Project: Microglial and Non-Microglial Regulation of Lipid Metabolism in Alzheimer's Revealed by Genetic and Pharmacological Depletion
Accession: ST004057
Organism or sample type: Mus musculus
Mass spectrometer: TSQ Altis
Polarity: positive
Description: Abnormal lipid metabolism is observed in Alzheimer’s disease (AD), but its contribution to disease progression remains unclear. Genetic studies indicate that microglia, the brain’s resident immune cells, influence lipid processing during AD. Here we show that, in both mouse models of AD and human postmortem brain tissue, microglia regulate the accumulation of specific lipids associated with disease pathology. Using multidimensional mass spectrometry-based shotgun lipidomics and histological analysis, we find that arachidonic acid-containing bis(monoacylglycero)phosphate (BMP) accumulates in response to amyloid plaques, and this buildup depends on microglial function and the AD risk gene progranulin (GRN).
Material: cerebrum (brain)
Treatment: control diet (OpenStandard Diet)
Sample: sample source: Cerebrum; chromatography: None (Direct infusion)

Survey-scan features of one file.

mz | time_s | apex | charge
890.2 | 303 | 1.8e5 | -
615.5 | 304 | 1.2e6 | -
687.3 | 304 | 3.5e5 | -
919.0 | 304 | 3.1e5 | 1
920.7 | 304 | 2.4e5 | 1
998.5 | 305 | 2.2e5 | -
672.7 | 305 | 2.2e5 | -
941.4 | 305 | 2.2e5 | -
666.2 | 305 | 2.1e5 | -
667.2 | 305 | 2.1e5 | -
893.1 | 305 | 2.0e5 | -
953.0 | 305 | 1.8e5 | -
937.1 | 305 | 1.8e5 | -
898.0 | 305 | 1.7e5 | -
641.4 | 305 | 3.1e5 | 1
675.0 | 305 | 3.0e5 | -
638.4 | 305 | 2.5e5 | -
978.8 | 305 | 2.2e5 | 1
655.7 | 305 | 2.0e5 | -
994.3 | 305 | 2.0e5 | -
916.4 | 305 | 2.0e5 | -
980.7 | 305 | 1.9e5 | -
643.1 | 305 | 1.9e5 | -
649.0 | 305 | 1.8e5 | -
964.4 | 305 | 1.8e5 | -
609.1 | 306 | 3.0e5 | -
886.2 | 306 | 2.6e5 | -
930.6 | 306 | 2.3e5 | -
896.4 | 306 | 2.0e5 | -
973.1 | 306 | 1.9e5 | -
959.2 | 306 | 1.8e5 | -
674.0 | 307 | 3.5e5 | -
872.7 | 307 | 2.9e5 | -
856.5 | 307 | 2.4e5 | -
675.4 | 308 | 5.4e5 | 1
933.0 | 308 | 2.4e5 | -
924.0 | 308 | 1.7e5 | -
990.5 | 308 | 1.7e5 | -
854.2 | 309 | 2.4e5 | -
876.1 | 309 | 1.8e5 | -
933.9 | 309 | 2.3e5 | -
996.9 | 309 | 2.2e5 | -
928.6 | 309 | 2.1e5 | -
977.5 | 309 | 1.8e5 | -
832.3 | 310 | 8.3e5 | -
710.6 | 310 | 4.9e5 | -
751.3 | 310 | 3.8e5 | -
702.0 | 310 | 2.3e5 | -
951.7 | 310 | 2.2e5 | -
691.1 | 310 | 2.0e5 | -
703.1 | 310 | 1.9e5 | -
907.0 | 310 | 1.9e5 | -
863.7 | 311 | 7.7e5 | -
900.6 | 311 | 3.4e5 | -
960.6 | 311 | 2.3e5 | -
981.5 | 311 | 2.3e5 | 1
871.4 | 311 | 2.3e5 | -
685.2 | 311 | 2.2e5 | -
936.6 | 311 | 1.9e5 | -
962.4 | 311 | 1.8e5 | -
992.0 | 311 | 1.8e5 | -
912.0 | 311 | 1.8e5 | -
982.8 | 311 | 1.8e5 | -
974.4 | 311 | 1.8e5 | -
923.6 | 312 | 2.7e5 | -
922.7 | 312 | 2.5e5 | -
925.9 | 312 | 2.2e5 | -
999.3 | 312 | 2.1e5 | -
890.8 | 312 | 2.0e5 | -
935.4 | 312 | 1.9e5 | -
844.5 | 313 | 2.8e5 | -
709.0 | 313 | 2.5e5 | -
623.6 | 313 | 2.1e5 | -
956.0 | 313 | 2.0e5 | -
651.0 | 313 | 1.8e5 | -
904.1 | 313 | 1.8e5 | -
828.1 | 313 | 3.6e5 | -
638.6 | 313 | 2.8e5 | -
911.8 | 313 | 2.5e5 | -
730.1 | 313 | 2.5e5 | -
667.6 | 313 | 2.0e5 | -
986.9 | 313 | 1.9e5 | -
674.6 | 314 | 4.2e5 | -
663.1 | 314 | 2.1e5 | -
644.6 | 314 | 2.1e5 | -
940.1 | 314 | 1.9e5 | 1
930.3 | 314 | 1.8e5 | -
825.1 | 314 | 1.7e5 | -
748.9 | 315 | 5.1e5 | -
927.8 | 315 | 3.6e5 | -
927.2 | 315 | 2.4e5 | -
921.7 | 315 | 2.0e5 | -
878.1 | 315 | 2.0e5 | -
932.4 | 315 | 1.8e5 | -
962.2 | 316 | 3.6e5 | -
961.3 | 316 | 2.8e5 | -
896.2 | 316 | 2.4e5 | -
726.7 | 316 | 2.3e5 | -
897.3 | 316 | 2.2e5 | -
958.8 | 316 | 2.0e5 | 1
980.6 | 316 | 1.8e5 | -
980.3 | 317 | 2.2e5 | -
873.5 | 317 | 2.2e5 | -
874.6 | 317 | 2.8e5 | -
881.2 | 317 | 2.2e5 | -
956.4 | 317 | 2.0e5 | -
690.1 | 317 | 1.9e5 | -
705.0 | 317 | 1.8e5 | -
689.5 | 318 | 4.0e5 | -
618.5 | 318 | 2.6e5 | -
894.4 | 318 | 2.3e5 | -
641.0 | 318 | 1.8e5 | -
657.6 | 319 | 7.6e5 | -
727.2 | 319 | 2.5e5 | -
863.2 | 319 | 2.3e5 | -
984.8 | 319 | 2.0e5 | -
943.3 | 319 | 1.9e5 | -
992.9 | 319 | 1.8e5 | -
637.4 | 320 | 2.3e5 | -
959.4 | 320 | 2.1e5 | -
898.1 | 320 | 1.9e5 | -
778.9 | 321 | 4.1e5 | -
912.8 | 321 | 3.9e5 | -
678.3 | 321 | 3.7e5 | -
940.5 | 321 | 2.6e5 | -
966.6 | 321 | 2.2e5 | -
873.1 | 321 | 1.8e5 | -
856.2 | 321 | 3.0e5 | -
621.1 | 321 | 2.5e5 | -
990.6 | 321 | 2.1e5 | -
917.3 | 321 | 1.9e5 | -
903.0 | 322 | 5.4e5 | -
653.1 | 322 | 5.2e5 | -
645.2 | 322 | 2.8e5 | -
926.3 | 322 | 2.2e5 | -
904.5 | 322 | 2.1e5 | -
676.6 | 322 | 2.1e5 | -
872.4 | 322 | 1.9e5 | -
726.6 | 323 | 5.6e5 | -
949.9 | 323 | 2.2e5 | -
946.1 | 323 | 2.2e5 | 1
909.5 | 323 | 2.1e5 | -
900.8 | 323 | 2.1e5 | -
608.6 | 323 | 2.0e5 | -
936.2 | 323 | 1.9e5 | -
611.4 | 324 | 3.8e5 | -
730.8 | 324 | 3.7e5 | -
824.1 | 324 | 3.4e5 | -
610.6 | 324 | 2.2e5 | -
953.1 | 324 | 2.1e5 | -
712.7 | 324 | 2.0e5 | -
627.7 | 324 | 2.0e5 | -
931.9 | 324 | 1.8e5 | -
714.6 | 325 | 5.3e5 | -
746.9 | 325 | 4.1e5 | -
691.2 | 325 | 2.3e5 | -
718.2 | 325 | 2.3e5 | -
951.4 | 325 | 2.1e5 | -
880.7 | 325 | 2.1e5 | -
890.8 | 325 | 1.8e5 | -
720.6 | 325 | 5.8e5 | -
720.0 | 325 | 2.9e5 | -
893.9 | 325 | 2.3e5 | -
924.9 | 325 | 2.0e5 | -
972.0 | 325 | 1.8e5 | -
968.4 | 325 | 1.7e5 | -
674.6 | 326 | 4.1e5 | -
619.9 | 326 | 3.2e5 | -
620.8 | 326 | 3.0e5 | -
890.5 | 326 | 2.4e5 | -
639.6 | 326 | 2.2e5 | -
966.2 | 326 | 1.7e5 | -
891.6 | 327 | 4.2e5 | -
727.0 | 327 | 4.0e5 | -
883.9 | 327 | 2.7e5 | -
892.2 | 327 | 2.6e5 | -
671.8 | 327 | 2.5e5 | -
641.5 | 327 | 2.2e5 | 1
686.0 | 327 | 2.1e5 | -
993.9 | 327 | 2.0e5 | 1
713.2 | 327 | 1.9e5 | -
655.8 | 327 | 1.8e5 | -
703.9 | 327 | 1.7e5 | -
932.8 | 328 | 3.7e5 | -
700.2 | 328 | 3.2e5 | -
862.3 | 328 | 2.8e5 | -
971.2 | 328 | 2.4e5 | -
963.8 | 328 | 2.1e5 | -
918.8 | 328 | 2.1e5 | -
623.1 | 328 | 2.1e5 | -
721.0 | 328 | 2.1e5 | -
983.8 | 328 | 2.1e5 | -
649.9 | 328 | 2.0e5 | -
979.2 | 328 | 1.9e5 | -
625.0 | 329 | 3.0e5 | 1
710.0 | 329 | 2.7e5 | -
864.3 | 329 | 2.5e5 | -
995.6 | 329 | 2.2e5 | 1
620.4 | 329 | 2.0e5 | -
984.3 | 329 | 1.9e5 | 1
